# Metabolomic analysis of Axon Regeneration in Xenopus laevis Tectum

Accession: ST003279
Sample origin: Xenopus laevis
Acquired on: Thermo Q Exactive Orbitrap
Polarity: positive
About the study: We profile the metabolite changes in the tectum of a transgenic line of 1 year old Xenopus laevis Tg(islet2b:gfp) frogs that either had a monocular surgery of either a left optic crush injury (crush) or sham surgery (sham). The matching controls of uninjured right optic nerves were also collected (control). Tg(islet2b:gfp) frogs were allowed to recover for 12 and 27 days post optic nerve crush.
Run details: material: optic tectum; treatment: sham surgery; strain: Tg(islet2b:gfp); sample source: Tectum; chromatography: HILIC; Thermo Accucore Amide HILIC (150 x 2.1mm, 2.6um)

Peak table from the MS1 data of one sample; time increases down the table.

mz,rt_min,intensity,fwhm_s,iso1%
459.3076,1.08,2.5e5,4,44
680.4786,1.08,2.4e5,4,43
572.4359,1.08,2.4e5,4,-
461.2865,1.08,2.3e5,4,-
380.3364,1.08,2.3e5,4,-
621.3967,1.08,2.3e5,4,-
615.3259,1.08,2.3e5,4,-
444.3309,1.08,2.3e5,4,-
625.3913,1.08,2.3e5,4,-
212.1490,1.08,2.3e5,4,-
658.5089,1.08,2.2e5,4,-
431.2765,1.08,2.2e5,4,-
181.0559,1.08,2.2e5,4,-
489.3390,1.08,2.2e5,4,-
285.2897,1.08,2.2e5,4,-
708.4881,1.08,2.1e5,4,-
434.3118,1.08,2.1e5,4,-
374.3412,1.08,2.1e5,4,-
123.0553,1.08,2.1e5,5,-
630.4776,1.08,2.1e5,4,-
561.3965,1.08,2.1e5,4,-
659.5819,1.08,2.1e5,4,48
867.5238,1.08,2.0e5,4,70
357.2606,1.08,2.0e5,4,-
302.2839,1.08,2.0e5,4,-
299.3055,1.08,2.0e5,4,-
352.3053,1.08,2.0e5,4,-
478.2924,1.08,1.9e5,4,-
481.2609,1.08,1.9e5,4,-
644.4933,1.08,1.9e5,4,-
547.3811,1.08,1.9e5,4,4
547.2783,1.08,1.9e5,4,-
258.2787,1.08,1.9e5,4,-
526.3580,1.08,1.8e5,4,-
461.3478,1.08,1.8e5,4,-
842.5034,1.08,1.8e5,4,-
415.2107,1.08,1.8e5,4,-
702.5346,1.08,1.8e5,4,-
540.3732,1.08,1.7e5,4,-
337.1458,1.08,1.6e5,4,-
367.1041,1.08,1.6e5,4,-
608.3842,1.08,1.6e5,4,-
669.4178,1.08,1.6e5,4,-
312.3621,1.08,1.6e5,4,-
518.3098,1.08,1.6e5,4,-
619.4379,1.08,1.5e5,4,-
809.4821,1.08,1.5e5,4,-
659.3521,1.08,1.5e5,4,6
555.3099,1.08,1.5e5,4,-
742.4491,1.08,1.5e5,4,-
703.3786,1.08,1.5e5,4,-
331.2084,1.08,1.4e5,9,-
71.0821,1.08,1.4e5,4,-
591.4063,1.08,1.4e5,4,-
561.3025,1.08,1.4e5,8,-
328.2323,1.08,1.4e5,4,-
605.4223,1.08,1.4e5,4,-
106.0866,1.08,1.3e5,5,-
533.3652,1.08,1.3e5,4,-
529.2703,1.08,1.3e5,8,-
721.3494,1.08,1.3e5,5,-
387.0865,1.08,1.3e5,4,-
527.3106,1.08,1.3e5,4,-
372.2585,1.08,1.2e5,4,-
708.5100,1.08,1.2e5,4,-
656.3938,1.08,1.2e5,5,-
594.2620,1.08,1.2e5,4,-
688.5196,1.08,1.2e5,4,-
421.2321,1.08,1.2e5,8,-
458.1443,1.08,1.1e5,4,-
182.1902,1.08,1.1e5,4,-
677.3225,1.08,1.1e5,4,-
449.3475,1.08,1.1e5,4,-
75.1004,1.08,1.1e5,5,-
196.2057,1.08,1.1e5,4,-
713.4437,1.08,1.1e5,4,-
649.4486,1.08,9.8e4,4,-
665.4646,1.08,9.6e4,4,-
546.3986,1.08,9.6e4,4,-
496.4197,1.08,9.5e4,4,-
84.0643,1.08,9.4e4,5,-
476.3055,1.15,1.3e6,4,5
553.3126,1.15,1.3e6,4,35
512.4147,1.15,1.3e6,4,30
139.1228,1.15,1.3e6,4,-
488.3568,1.15,1.3e6,4,28
443.3334,1.15,1.3e6,4,-
314.3046,1.15,1.3e6,4,24
566.3445,1.15,1.3e6,4,23
277.1135,1.15,1.2e6,4,-
349.1826,1.15,1.2e6,4,-
410.3468,1.15,1.2e6,4,19
484.3834,1.15,1.2e6,4,30
125.1074,1.15,1.2e6,4,-
368.3515,1.15,1.2e6,4,-
487.3596,1.15,1.2e6,4,-
340.3203,1.15,1.2e6,4,26
296.2942,1.15,1.2e6,4,-
610.3705,1.15,1.2e6,4,30
399.2499,1.15,1.2e6,4,20
479.3582,1.15,1.2e6,4,26
277.1043,1.15,1.2e6,4,-
641.3649,1.15,1.2e6,4,32
409.1826,1.15,1.2e6,4,-
597.3387,1.15,1.2e6,4,33
556.4408,1.15,1.1e6,4,31
146.9801,1.15,1.1e6,5,-
459.3282,1.15,1.1e6,4,23
312.2890,1.15,1.1e6,4,-
219.0947,1.15,1.1e6,4,-
326.3774,1.15,1.1e6,4,22
394.3520,1.15,1.1e6,4,23
273.1667,1.15,1.1e6,4,-
212.1489,1.15,1.1e6,4,-
631.2997,1.15,1.1e6,4,30
542.4250,1.15,1.1e6,4,35
270.2787,1.15,1.1e6,4,-
614.4827,1.15,1.0e6,4,35
440.3572,1.15,1.0e6,4,28
424.3623,1.15,1.0e6,4,33
654.3965,1.15,9.8e5,4,35
429.3178,1.15,9.7e5,4,-
600.4668,1.15,9.6e5,4,-
528.4095,1.15,9.6e5,4,4
348.3254,1.15,9.6e5,4,-
415.3022,1.15,9.5e5,4,-
493.3125,1.15,9.3e5,4,31
483.1645,1.15,9.2e5,4,4
220.0793,1.15,9.1e5,7,-
587.2735,1.15,9.1e5,4,28
231.1269,1.15,9.0e5,4,-
195.1225,1.15,9.0e5,4,-
453.2087,1.15,9.0e5,4,-
477.3427,1.15,8.8e5,4,-
242.2838,1.15,8.6e5,4,-
547.3596,1.15,8.6e5,4,32
503.3334,1.15,8.5e5,4,30
520.3318,1.15,8.5e5,4,7
100.1124,1.15,8.5e5,4,-
516.2945,1.15,8.4e5,4,-
522.3184,1.15,8.4e5,4,40
698.4225,1.15,8.3e5,4,38
680.4786,1.15,8.2e5,4,52
313.3206,1.15,8.2e5,4,-
356.3151,1.15,8.2e5,4,-
473.2638,1.15,8.0e5,4,35
675.3261,1.15,8.0e5,4,28
685.3912,1.15,7.9e5,4,-
664.4615,1.15,7.8e5,4,47
393.2085,1.15,7.8e5,4,-
527.2735,1.15,7.7e5,4,-
414.2144,1.15,7.7e5,4,-
129.1386,1.15,7.6e5,4,-
221.0739,1.15,7.6e5,4,-
164.0398,1.15,7.6e5,5,-
137.0457,1.15,7.5e5,6,-
708.4877,1.15,7.3e5,4,34
659.5822,1.15,7.3e5,4,42
591.3858,1.15,7.3e5,4,-
445.3126,1.15,7.2e5,4,-
473.3439,1.15,7.2e5,4,-
537.3387,1.15,7.1e5,4,6
401.2866,1.15,7.1e5,4,-
396.3312,1.15,7.1e5,4,-
572.4355,1.15,7.1e5,4,7
213.1383,1.15,7.1e5,4,-
533.3442,1.15,7.0e5,5,-
121.9744,1.15,7.0e5,4,-
509.2866,1.15,6.9e5,5,-
461.3477,1.15,6.9e5,4,-
581.3649,1.15,6.9e5,4,-
586.4513,1.15,6.9e5,4,47
233.0782,1.15,6.8e5,4,-
449.2862,1.15,6.8e5,4,-
202.1798,1.15,6.8e5,4,-
251.1848,1.15,6.8e5,5,-
563.3545,1.15,6.8e5,4,-
540.4248,1.15,6.7e5,4,-
842.5037,1.15,6.6e5,4,50
160.1330,1.15,6.6e5,5,-
437.2349,1.15,6.6e5,4,-
531.3857,1.15,6.5e5,4,-
519.3283,1.15,6.5e5,4,-
366.3207,1.15,6.4e5,4,-
127.1230,1.15,6.3e5,5,-
658.5086,1.15,6.3e5,4,40
577.3701,1.15,6.2e5,5,-
644.4928,1.15,6.1e5,4,11
299.3052,1.15,6.1e5,4,-
867.5240,1.15,6.1e5,4,60
543.2474,1.15,6.1e5,4,-
503.3543,1.15,6.0e5,4,-
366.2914,1.15,5.9e5,4,-
158.1538,1.15,5.9e5,4,-
370.3671,1.15,5.9e5,4,-
497.2349,1.15,5.9e5,4,-
621.3963,1.15,5.8e5,4,-
271.2739,1.15,5.8e5,4,-
564.3578,1.15,5.8e5,4,-
338.2601,1.15,5.8e5,4,-
